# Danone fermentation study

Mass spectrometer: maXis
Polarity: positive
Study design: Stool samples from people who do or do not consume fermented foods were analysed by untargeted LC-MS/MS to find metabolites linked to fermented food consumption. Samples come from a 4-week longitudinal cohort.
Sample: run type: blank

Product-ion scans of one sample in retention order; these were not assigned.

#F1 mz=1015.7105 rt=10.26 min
strong (>30%): 87.041 117.091 995.187 995.686 1015.702
medium (5-30%): 81.030 145.089 203.100 292.200 319.224 417.250 429.262 528.140 737.514 765.504 766.488 823.537 823.569 880.959 881.602 951.657 965.645 969.175 970.711 971.665 994.678 996.199 1012.741 1013.237 1013.716 1013.751

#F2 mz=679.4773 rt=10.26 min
strong (>30%): 337.104 365.135 663.455
medium (5-30%): 366.137 383.134 439.205 440.212 495.268 551.335 552.337 607.387 631.402 664.461 677.405
weak (<5%): 87.043 99.084 115.077 117.090 157.110 186.123 200.118 233.175 327.076 328.086 338.108 367.136 384.142 496.256 603.414 608.383 632.408 663.389 665.467 676.962 677.140

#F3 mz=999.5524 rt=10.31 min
strong (>30%): 337.105
medium (5-30%): 338.107 685.434 686.441

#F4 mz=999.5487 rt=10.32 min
strong (>30%): 337.103
medium (5-30%): 338.106 685.433 686.432
weak (<5%): 337.048 339.107 999.545

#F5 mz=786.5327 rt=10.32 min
strong (>30%): 124.086 786.529
medium (5-30%): 117.091 123.089 125.072 445.224 782.848 783.531 783.870 784.068 784.211 784.538
weak (<5%): 88.905 115.074 127.085 128.142 159.134 181.125 187.129 337.099 383.152 405.489 471.354 664.463 687.490 728.189 762.076 762.999 764.540 764.852 782.728 783.205 785.017

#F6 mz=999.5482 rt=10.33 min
strong (>30%): 337.103
medium (5-30%): 338.105 339.111 685.436 686.435
weak (<5%): 999.545

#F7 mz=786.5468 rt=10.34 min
strong (>30%): 124.086
medium (5-30%): 123.089 125.070 287.690 782.857 783.040 783.199 783.530 783.873
weak (<5%): 87.041 124.056 127.030 127.083 128.101 128.142 162.995 175.130 273.209 287.096 289.210 337.103 341.193 361.257 408.299 413.264 445.223 445.282 619.454 756.717 763.016 782.517 782.563 784.054 784.217 784.432 784.861

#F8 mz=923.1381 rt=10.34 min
strong (>30%): 919.303 919.629 923.140
medium (5-30%): 81.030 108.085 117.085 257.136 261.127 287.201 337.106 365.144 565.944 663.969 677.973 685.419 686.435 686.809 790.002 802.531 885.438 898.422 899.262 900.285 918.260 918.618 918.661 918.978 919.730 919.972 920.151 920.314 920.584 920.652 921.155 921.534 921.615

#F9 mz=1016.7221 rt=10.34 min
strong (>30%): 87.042 117.088 417.244 995.185 995.664 1015.204
medium (5-30%): 81.029 99.076 157.123 175.129 233.177 261.172 297.201 319.213 355.278 593.122 603.413 647.406 650.417 700.891 707.009 719.495 757.520 823.530 930.598 994.675 996.098 996.189 1012.739 1013.217 1013.752 1014.216 1015.089

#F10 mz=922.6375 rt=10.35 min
strong (>30%): 918.967 919.300 919.633 919.968 922.646
medium (5-30%): 131.034 157.119 175.133 206.139 212.963 273.695 341.931 515.958 524.965 545.368 584.399 657.969 659.412 677.976 678.128 685.436 686.431 769.440 789.982 833.551 840.080 862.259 893.759 895.653 899.640 910.709 918.274 919.876 920.148 920.642 920.719

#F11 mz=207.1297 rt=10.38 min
strong (>30%): 165.112
medium (5-30%): 80.946 124.087 148.085 149.081 166.095
weak (<5%): 83.058 104.993 125.079 147.882 167.098

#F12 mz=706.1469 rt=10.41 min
strong (>30%): 365.136 706.152
medium (5-30%): 87.041 175.129 366.138 702.825 703.823 704.153 704.474
weak (<5%): 117.090 203.143 295.861 337.100 364.248 367.150 426.952 433.227 437.229 447.303 447.969 525.339 551.023 584.057 655.926 674.802 684.197 687.155 696.733 698.814 703.592 703.632

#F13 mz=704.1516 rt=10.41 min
strong (>30%): 365.135
medium (5-30%): 81.030 87.042 175.133 207.929 215.148 337.109 700.473 700.583 700.981 701.407 701.485 702.402
weak (<5%): 99.071 117.088 145.140 157.101 216.144 229.142 244.161 366.158 429.279 598.402 610.540 687.123 699.046 702.466

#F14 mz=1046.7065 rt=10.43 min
strong (>30%): 1044.720 1046.707
medium (5-30%): 118.093 175.134 236.980 255.159 278.169 311.211 337.107 365.132 427.262 548.967 627.404 649.416 653.709 679.447 705.456 706.483 709.800 728.485 749.615 749.839 754.159 758.042 815.054 902.640 930.068 1017.671 1020.254 1023.704 1024.213 1029.744 1039.666 1039.818 1043.959 1044.237

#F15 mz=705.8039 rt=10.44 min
strong (>30%): 365.137 705.802
medium (5-30%): 87.043 117.087 337.099 366.137 367.141 702.509 703.834 704.155
weak (<5%): 200.118 215.144 248.165 258.168 286.863 316.208 338.104 640.008 655.945 670.461 686.456 686.831 690.477

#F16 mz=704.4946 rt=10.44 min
strong (>30%): 365.133
medium (5-30%): 87.041 117.087 166.097 175.129 200.120 243.096 302.205 337.094 366.137 699.427 700.813 701.394 701.470 702.529
weak (<5%): 640.433

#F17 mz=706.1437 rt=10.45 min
strong (>30%): 365.136 706.145
medium (5-30%): 87.043 101.093 117.090 175.132 337.110 366.140 703.817 704.153 704.491
weak (<5%): 90.975 99.078 200.121 233.173 258.159 331.230 334.895 345.217 391.260 505.341 581.374 659.434 661.452 670.151 704.446

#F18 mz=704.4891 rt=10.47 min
strong (>30%): 365.136 704.482
medium (5-30%): 81.031 87.042 117.091 186.128 200.119 203.128 215.142 258.165 287.184 295.857 305.875 366.143 447.294 545.376 661.453 701.193 702.486 702.830

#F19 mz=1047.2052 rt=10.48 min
strong (>30%): 1047.199
medium (5-30%): 87.042 117.094 1024.205 1024.698 1044.221 1044.731 1045.228
weak (<5%): 102.097 175.132 200.122 203.127 228.131 233.173 255.154 291.215 298.973 339.040 385.321 399.233 533.323 631.400 765.494 851.496 895.112 922.629 937.980 980.707 994.675 1000.734 1017.686 1023.687 1039.702 1042.742 1044.617 1045.528

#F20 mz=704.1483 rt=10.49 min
strong (>30%): 87.042 365.133 704.152
medium (5-30%): 81.029 117.091 166.098 203.128 233.173 261.166 287.193 295.846 325.221 337.104 366.139 546.379 698.826 700.473 700.973 701.462 701.503 702.512

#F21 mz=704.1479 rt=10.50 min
strong (>30%): 87.043 365.134 704.149
medium (5-30%): 81.028 99.085 175.133 186.123 200.121 233.175 247.836 258.163 302.194 305.876 315.212 325.224 366.140 475.279 487.321 699.500 700.479 700.982 702.148 702.486

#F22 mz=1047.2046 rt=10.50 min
strong (>30%): 1047.204
medium (5-30%): 87.043 1044.228 1044.726 1045.233
weak (<5%): 81.027 99.078 200.120 203.127 221.108 291.207 291.232 310.159 352.284 369.757 529.343 647.374 777.526 879.111 928.096 939.606 980.167 989.198 994.683 996.682 997.658 1017.691 1023.704 1024.188 1024.697 1024.750 1025.208 1042.741 1044.109 1044.607 1045.148

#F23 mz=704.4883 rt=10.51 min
strong (>30%): 87.042 117.090 200.121 365.136 704.480
medium (5-30%): 81.029 175.133 186.120 203.129 215.142 226.951 233.175 273.187 313.202 331.230 345.235 363.909 366.141 371.242 700.984 702.180 702.495

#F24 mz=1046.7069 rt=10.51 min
strong (>30%): 1046.705
medium (5-30%): 87.044 203.130 1023.697 1024.709 1044.220 1044.727
weak (<5%): 81.028 117.092 157.116 189.077 261.167 353.901 409.790 417.245 447.299 458.283 559.506 631.423 748.015 795.539 939.607 940.643 1002.675 1011.956 1018.695 1024.191 1025.226 1042.242 1042.742 1044.291

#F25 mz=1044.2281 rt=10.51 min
strong (>30%): 1044.235
medium (5-30%): 81.032 87.044 117.089 157.114 203.127 261.183 319.204 341.193 422.255 457.263 487.322 705.453 909.689 929.967 956.357 959.215 959.635 1023.702 1023.908 1024.196 1024.647 1024.711 1025.195 1025.710 1037.468 1040.192 1041.686 1041.753 1042.252 1042.605

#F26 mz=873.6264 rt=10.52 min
strong (>30%): 559.515 560.527
medium (5-30%): 175.130 337.103 561.529 870.095 870.601 871.135 871.682
weak (<5%): 87.042 90.969 117.086 145.081 207.124 255.147 399.242 455.238 486.324 538.315 582.371 592.910 660.935 681.457 705.457 742.503 747.458 777.016 787.059 798.616 844.579 850.078 869.346 869.608 870.908 871.614 871.789

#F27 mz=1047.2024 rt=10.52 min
strong (>30%): 1044.223 1047.209
medium (5-30%): 87.041 1024.720 1044.731 1045.229
weak (<5%): 117.090 118.089 175.131 203.129 327.717 383.244 438.887 475.278 621.392 625.404 823.549 854.603 873.072 981.094 996.674 1017.170 1023.699 1024.187 1043.743 1044.148 1044.622 1045.339 1045.396

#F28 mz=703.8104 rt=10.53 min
strong (>30%): 87.043 117.090 200.122 365.136
medium (5-30%): 81.029 186.122 229.147 258.163 287.184 315.216 337.106 389.262 429.279 475.286 516.344 563.376 690.473 699.990 700.477 701.380 702.160 703.806

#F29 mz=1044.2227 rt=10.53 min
strong (>30%): 87.043 1044.228
medium (5-30%): 81.028 99.078 151.167 175.132 200.126 203.125 241.102 341.193 365.132 372.249 417.250 475.287 587.560 706.782 824.575 879.068 894.644 913.680 999.940 1023.694 1024.223 1024.714 1025.693 1032.534 1038.493 1039.623 1040.090 1040.398 1041.752 1041.875 1042.218

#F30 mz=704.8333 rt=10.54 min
strong (>30%): 87.043 365.135 704.824
medium (5-30%): 81.028 115.072 117.089 175.130 186.125 200.122 215.143 226.942 229.142 233.172 258.161 267.179 273.187 295.858 366.139 374.748 621.419 699.490 702.150 702.496
